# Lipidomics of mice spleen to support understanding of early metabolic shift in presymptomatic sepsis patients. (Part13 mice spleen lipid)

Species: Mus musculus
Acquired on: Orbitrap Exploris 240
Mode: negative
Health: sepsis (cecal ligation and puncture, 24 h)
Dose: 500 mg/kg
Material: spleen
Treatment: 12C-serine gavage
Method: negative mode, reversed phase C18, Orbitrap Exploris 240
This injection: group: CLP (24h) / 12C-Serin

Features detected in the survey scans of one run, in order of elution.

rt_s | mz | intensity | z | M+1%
899 | 461.116 | 6.4e5 | 1 | 41
899 | 1301.245 | 4.1e5 | - | -
899 | 1304.242 | 3.7e5 | - | -
899 | 1223.228 | 3.4e5 | 1 | 113
899 | 1436.210 | 3.1e5 | 1 | 83
899 | 1165.260 | 2.8e5 | 1 | 76
899 | 1241.276 | 2.6e5 | 1 | 118
904 | 743.139 | 2.2e6 | 1 | 70
904 | 224.027 | 2.4e6 | 1 | 7
904 | 297.047 | 2.1e6 | - | -
904 | 241.056 | 4.5e5 | - | -
904 | 1321.329 | 4.2e5 | 1 | 124
904 | 965.194 | 4.0e5 | 1 | 90
904 | 298.047 | 4.0e5 | - | -
904 | 696.651 | 2.7e5 | 1 | 45
905 | 225.025 | 1.7e6 | - | -
905 | 1278.302 | 9.4e5 | - | -
905 | 240.059 | 4.7e5 | - | -
905 | 1025.252 | 4.2e5 | 1 | 103
905 | 1100.273 | 3.9e5 | 1 | 82
905 | 951.232 | 3.3e5 | - | -
905 | 1099.272 | 3.2e5 | - | -
907 | 1279.300 | 1.1e6 | 1 | 75
907 | 1277.301 | 7.6e5 | - | -
910 | 1471.962 | 4.4e5 | 1 | 91
911 | 1421.949 | 8.2e5 | 1 | 86
914 | 1447.965 | 2.2e6 | 1 | 92
914 | 1469.947 | 5.5e5 | 1 | 81
915 | 1427.319 | 3.2e5 | 1 | 133
916 | 313.078 | 1.9e6 | 1 | 20
916 | 224.027 | 1.7e6 | 1 | 6
916 | 225.025 | 1.3e6 | - | -
916 | 297.047 | 1.3e6 | - | -
916 | 1025.162 | 6.8e5 | 1 | 86
916 | 240.059 | 4.0e5 | - | -
916 | 1099.271 | 3.5e5 | 1 | 102
916 | 241.056 | 3.3e5 | - | -
916 | 1395.349 | 2.6e5 | 1 | 123
918 | 1473.980 | 5.4e5 | 1 | 93
925 | 1423.965 | 4.8e5 | 1 | 89
926 | 239.060 | 1.9e6 | - | -
926 | 313.078 | 1.3e6 | 1 | 22
926 | 224.027 | 9.6e5 | 1 | 7
926 | 297.047 | 8.1e5 | - | -
926 | 225.025 | 7.3e5 | - | -
927 | 1449.980 | 1.6e6 | 1 | 88
928 | 1471.962 | 3.8e5 | 1 | 87
929 | 1469.273 | 2.9e5 | 1 | 132
930 | 1475.995 | 4.6e5 | 1 | 94
935 | 224.027 | 5.4e5 | 1 | 7
935 | 297.047 | 4.9e5 | - | -
935 | 225.025 | 4.0e5 | - | -
940 | 1451.996 | 6.9e5 | 1 | 88
944 | 223.028 | 2.6e6 | - | -
944 | 224.027 | 3.1e5 | 1 | 7
944 | 297.047 | 2.9e5 | - | -
952 | 223.028 | 1.6e6 | - | -
1217 | 238.932 | 3.1e5 | - | -
1231 | 306.919 | 3.8e5 | - | -
1259 | 578.869 | 2.8e5 | - | -
1260 | 442.894 | 3.1e5 | - | -
1260 | 510.881 | 2.6e5 | - | -
1260 | 430.928 | 3.6e5 | 1 | 25
1260 | 439.888 | 3.5e5 | - | -
1261 | 235.926 | 1.2e6 | 1 | 4
1261 | 371.901 | 4.6e5 | - | -
1261 | 792.860 | 4.2e5 | 1 | 15
1261 | 634.890 | 3.7e5 | 1 | 23
1261 | 507.876 | 3.3e5 | - | -
1261 | 643.850 | 2.6e5 | - | -
1262 | 316.948 | 2.0e6 | 1 | 7
1262 | 248.960 | 1.9e6 | 1 | 4
1262 | 452.922 | 1.4e6 | 1 | 9
1262 | 588.897 | 1.3e6 | 1 | 9
1262 | 520.910 | 1.3e6 | 1 | 9
1262 | 384.935 | 1.3e6 | 1 | 8
1262 | 362.941 | 1.1e6 | 1 | 18
1262 | 656.885 | 8.6e5 | 1 | 16
1262 | 226.966 | 8.5e5 | 1 | 15
1262 | 724.872 | 6.2e5 | 1 | 18
1262 | 604.872 | 5.0e5 | - | -
1262 | 514.893 | 4.6e5 | - | -
1262 | 672.859 | 4.3e5 | - | -
1262 | 566.903 | 4.1e5 | 1 | 24
1262 | 536.884 | 3.8e5 | - | -
1262 | 468.897 | 3.5e5 | - | -
1262 | 786.841 | 3.4e5 | 1 | 35
1262 | 860.847 | 3.3e5 | 1 | 19
1262 | 702.878 | 3.2e5 | 1 | 33
1262 | 808.833 | 3.0e5 | - | -
1262 | 854.829 | 2.9e5 | 1 | 35
1262 | 498.915 | 2.8e5 | 1 | 38
1262 | 770.865 | 2.7e5 | 1 | 22
1262 | 294.953 | 8.6e5 | 1 | 15
1262 | 650.867 | 4.8e5 | 1 | 21
1262 | 718.854 | 4.1e5 | 1 | 21
1262 | 740.846 | 3.6e5 | - | -
1263 | 378.918 | 6.5e5 | 1 | 6
1263 | 582.880 | 5.5e5 | 1 | 16
1263 | 446.905 | 4.1e5 | - | -
1265 | 310.931 | 4.3e5 | - | -
1270 | 249.978 | 1.5e6 | 1 | 7
1270 | 469.781 | 6.8e5 | - | -
1270 | 352.853 | 5.2e5 | - | -
1272 | 202.079 | 1.8e6 | 1 | 11
1272 | 203.087 | 5.8e5 | - | -
1272 | 508.876 | 2.6e5 | - | -
1277 | 235.926 | 2.7e6 | 1 | 4
1277 | 469.781 | 2.5e6 | - | -
1277 | 500.784 | 1.7e6 | - | -
1277 | 352.853 | 1.2e6 | - | -
1277 | 225.897 | 1.1e6 | - | -
1277 | 239.949 | 1.1e6 | - | -
1277 | 539.787 | 8.8e5 | - | -
1277 | 205.988 | 5.9e5 | - | -
1277 | 231.931 | 4.3e5 | - | -
1277 | 465.786 | 4.0e5 | - | -
1277 | 241.946 | 3.7e5 | - | -
1277 | 227.894 | 3.4e5 | - | -
1277 | 304.870 | 3.1e5 | - | -
1294 | 500.784 | 2.6e6 | - | -
1294 | 235.926 | 1.1e6 | - | -
1294 | 249.978 | 9.6e5 | 1 | 10
1294 | 352.853 | 7.0e5 | - | -
1294 | 498.788 | 3.8e5 | - | -
1297 | 249.978 | 1.3e6 | 1 | 6
1297 | 235.926 | 1.3e6 | - | -
1297 | 225.897 | 8.3e5 | - | -
1297 | 239.949 | 6.9e5 | - | -
1297 | 352.853 | 6.7e5 | - | -
1297 | 205.988 | 2.8e5 | - | -
1297 | 241.946 | 2.7e5 | - | -
